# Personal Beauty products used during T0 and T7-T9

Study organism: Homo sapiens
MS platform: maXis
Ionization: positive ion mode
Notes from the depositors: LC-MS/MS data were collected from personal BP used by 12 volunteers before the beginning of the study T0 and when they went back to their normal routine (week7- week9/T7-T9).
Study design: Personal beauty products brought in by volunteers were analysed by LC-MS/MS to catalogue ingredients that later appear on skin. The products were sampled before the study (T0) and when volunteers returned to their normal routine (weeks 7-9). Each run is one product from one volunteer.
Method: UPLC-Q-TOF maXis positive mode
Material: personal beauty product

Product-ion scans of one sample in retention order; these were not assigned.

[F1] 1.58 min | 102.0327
97.028 / 47
91.882 / 15
88.023 / 100
82.025 / 44
79.072 / 11
79.014 / 56

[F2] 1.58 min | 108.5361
98.012 / 92
97.030 / 95
96.007 / 76
94.011 / 100
88.004 / 69

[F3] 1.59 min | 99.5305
90.524 / 100
88.022 / 79

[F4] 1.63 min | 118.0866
118.086 / 100
96.993 / 12

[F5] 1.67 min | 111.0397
111.036 / 42
108.017 / 100
99.010 / 51
88.022 / 55
87.003 / 47

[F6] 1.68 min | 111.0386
100.030 / 38
99.012 / 100
88.024 / 35
87.122 / 9
86.999 / 27
79.099 / 20
77.996 / 43

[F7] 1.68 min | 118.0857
118.086 / 100
113.963 / 7

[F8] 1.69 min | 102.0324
99.913 / 23
97.030 / 52
88.023 / 100

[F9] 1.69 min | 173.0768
173.079 / 100
154.067 / 15
149.927 / 9
128.018 / 29

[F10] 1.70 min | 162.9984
162.997 / 13
149.983 / 26
143.997 / 100
139.979 / 49
131.031 / 46
105.032 / 32
84.955 / 40

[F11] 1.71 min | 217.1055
212.959 / 80
193.993 / 62
193.951 / 55
193.003 / 55
183.124 / 59
176.975 / 47
176.943 / 68
157.082 / 79
147.081 / 100
102.072 / 76

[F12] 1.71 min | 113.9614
95.319 / 29
91.720 / 100
90.941 / 83

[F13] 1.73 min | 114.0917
114.089 / 100
106.082 / 31
97.058 / 22

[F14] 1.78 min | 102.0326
97.026 / 40
88.021 / 100
84.960 / 48

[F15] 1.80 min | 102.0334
97.882 / 38
97.027 / 32
88.021 / 100
80.010 / 12
79.016 / 59

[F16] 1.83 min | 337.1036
337.101 / 100
335.184 / 25
323.685 / 38
319.286 / 17
314.149 / 27
311.186 / 22
291.120 / 24
269.013 / 18
194.972 / 30
185.997 / 28

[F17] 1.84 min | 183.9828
177.982 / 15
166.988 / 22
160.973 / 15
160.862 / 27
159.968 / 95
156.134 / 31
155.026 / 25
149.135 / 26
148.958 / 31
147.081 / 24
144.959 / 24
143.968 / 24
142.963 / 27
141.958 / 100
136.954 / 22
131.982 / 22
125.985 / 22
123.040 / 33
113.952 / 17
101.054 / 23
97.969 / 61
95.047 / 23

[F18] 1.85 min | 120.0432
105.525 / 94
102.970 / 86
99.529 / 92
84.961 / 22
81.516 / 100

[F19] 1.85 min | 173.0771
173.078 / 100
167.953 / 19
148.980 / 33
138.995 / 38
119.085 / 41
111.082 / 35
110.010 / 35
76.073 / 40

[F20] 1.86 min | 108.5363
98.512 / 100
86.999 / 16

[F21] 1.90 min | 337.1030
337.101 / 100
335.337 / 52
335.177 / 42
333.018 / 37
322.366 / 25
321.236 / 12
319.915 / 39
319.808 / 24
319.368 / 23
319.282 / 34
315.892 / 54
303.186 / 60
277.098 / 46
255.102 / 38
151.032 / 67
131.002 / 28
93.069 / 54

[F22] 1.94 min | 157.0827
157.082 / 100
147.052 / 13
139.105 / 11
138.048 / 14
135.037 / 5
134.064 / 13
116.973 / 8
96.044 / 8
78.961 / 5
77.103 / 6

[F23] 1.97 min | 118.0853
118.487 / 10
118.087 / 100
117.981 / 46

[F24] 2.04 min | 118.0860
118.085 / 100
117.957 / 34

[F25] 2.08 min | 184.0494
175.084 / 39
167.113 / 22
162.001 / 33
160.972 / 31
159.969 / 100
142.966 / 23
141.958 / 19
131.973 / 26
125.026 / 22
114.952 / 27
98.973 / 31
97.969 / 41
96.089 / 37
95.088 / 34
95.045 / 19
87.037 / 20
84.959 / 28

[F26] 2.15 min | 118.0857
118.085 / 100

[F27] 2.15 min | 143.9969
127.048 / 43
104.026 / 68
102.970 / 38
102.024 / 25
100.028 / 100
97.062 / 55
91.024 / 58
84.958 / 62
79.101 / 22
79.028 / 68

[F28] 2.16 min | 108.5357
102.136 / 17
98.510 / 100
97.515 / 14
89.506 / 37
86.001 / 25
77.999 / 30

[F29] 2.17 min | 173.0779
167.950 / 63
153.956 / 47
144.106 / 100
132.000 / 98
131.922 / 81

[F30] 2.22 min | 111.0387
108.017 / 52
104.158 / 27
99.531 / 43
98.510 / 100
88.024 / 45

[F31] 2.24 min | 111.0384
99.908 / 7
99.012 / 100
98.890 / 4
96.005 / 19
89.000 / 16
87.003 / 27

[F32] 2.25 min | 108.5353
106.522 / 29
105.011 / 23
100.763 / 6
100.511 / 10
99.414 / 5
98.635 / 3
98.546 / 7
98.512 / 100
95.513 / 18
91.248 / 8
89.965 / 27
89.506 / 21

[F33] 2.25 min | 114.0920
114.089 / 100
83.601 / 11

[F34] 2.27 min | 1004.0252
945.008 / 45
944.791 / 18
943.992 / 100
943.802 / 25
939.050 / 63
935.137 / 25
920.429 / 42
915.080 / 16
885.738 / 37
854.785 / 33
797.100 / 40
733.618 / 35
683.621 / 9
669.839 / 47
622.019 / 34
570.996 / 11
536.803 / 39
518.003 / 41
454.960 / 29
442.470 / 6
435.000 / 26

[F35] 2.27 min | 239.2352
237.113 / 49
223.133 / 36
217.017 / 47
205.201 / 100
196.933 / 52
195.077 / 48
179.028 / 47
177.107 / 49
80.060 / 42

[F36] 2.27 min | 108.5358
99.980 / 32
98.010 / 100
87.001 / 62
86.962 / 87

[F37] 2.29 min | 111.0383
101.897 / 26
100.071 / 8
99.012 / 51
96.007 / 29
94.028 / 28
91.024 / 5
88.022 / 25
87.002 / 100
76.111 / 18

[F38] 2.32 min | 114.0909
114.091 / 100
114.065 / 30
113.965 / 18
113.031 / 33

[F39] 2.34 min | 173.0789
173.080 / 100
155.073 / 31
146.027 / 26
139.082 / 34
132.002 / 23
131.932 / 21
131.036 / 43
131.001 / 33
126.936 / 15
113.065 / 20
84.959 / 33

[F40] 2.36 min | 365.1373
365.133 / 100
363.162 / 29
343.836 / 22
342.164 / 32
326.021 / 35
314.879 / 17
275.142 / 32
251.088 / 35
189.057 / 19
171.033 / 34
130.986 / 36
88.110 / 50

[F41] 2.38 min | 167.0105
151.012 / 72
149.950 / 48
126.010 / 77
125.988 / 100
108.040 / 59

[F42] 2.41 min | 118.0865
118.119 / 19
118.086 / 100

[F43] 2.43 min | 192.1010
192.102 / 100
176.019 / 21
167.979 / 17
160.061 / 13
151.942 / 19
137.059 / 16
131.925 / 17
121.102 / 20
116.970 / 18

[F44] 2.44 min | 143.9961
143.994 / 54
127.092 / 48
125.989 / 100
108.984 / 51
108.916 / 58
102.967 / 70
100.030 / 84
91.028 / 80

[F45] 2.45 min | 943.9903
943.996 / 100
942.355 / 10
941.507 / 15
941.452 / 16
866.795 / 8
846.887 / 9
841.735 / 16
818.594 / 8
817.713 / 11
805.040 / 9
774.985 / 16
715.100 / 11
703.584 / 18
691.780 / 15
639.012 / 9
514.764 / 14
422.907 / 19
417.134 / 9
416.899 / 10
332.862 / 12
197.076 / 17
125.030 / 20

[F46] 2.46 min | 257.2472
215.958 / 89
214.040 / 52
182.984 / 22
177.097 / 100
154.999 / 73
134.993 / 77
123.040 / 82

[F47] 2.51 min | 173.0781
173.079 / 100
152.043 / 13
150.015 / 32
149.947 / 29
143.977 / 32
132.002 / 26
131.929 / 18
114.086 / 7

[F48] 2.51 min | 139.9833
139.979 / 100
136.908 / 38
121.972 / 43
117.906 / 23
116.992 / 33
99.956 / 24

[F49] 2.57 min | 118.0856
118.260 / 22
118.086 / 100
117.953 / 30

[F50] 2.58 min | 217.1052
217.105 / 100
213.979 / 26
209.073 / 44
206.085 / 43
196.967 / 24
194.941 / 18
186.926 / 32
186.090 / 48
183.022 / 33
174.955 / 33
157.085 / 24
133.924 / 32
92.055 / 33

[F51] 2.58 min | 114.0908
114.091 / 100
111.015 / 26

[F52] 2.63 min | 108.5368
99.930 / 8
99.778 / 6
99.460 / 4
98.512 / 100
97.513 / 19
95.509 / 5
89.508 / 36
87.011 / 19

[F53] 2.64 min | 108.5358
98.511 / 100
97.511 / 25
87.003 / 37

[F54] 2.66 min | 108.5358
98.511 / 100
96.009 / 7
89.506 / 19
87.001 / 24

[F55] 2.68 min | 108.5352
96.009 / 93
95.010 / 96
87.002 / 96
86.004 / 88
77.999 / 100

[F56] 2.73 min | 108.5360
96.009 / 57
90.945 / 39
87.004 / 100
86.005 / 55

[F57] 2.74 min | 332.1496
315.885 / 64
240.150 / 47
227.094 / 39
212.099 / 57
205.010 / 51
179.004 / 60
172.002 / 47
149.058 / 100
107.069 / 50

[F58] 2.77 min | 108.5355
103.914 / 21
99.062 / 84
98.927 / 36
98.906 / 30
98.011 / 100
95.080 / 40
95.041 / 30
90.954 / 67
87.005 / 98

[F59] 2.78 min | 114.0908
114.092 / 100
103.008 / 61
91.039 / 5

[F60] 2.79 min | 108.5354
99.633 / 5
98.512 / 100
97.509 / 24
89.506 / 24
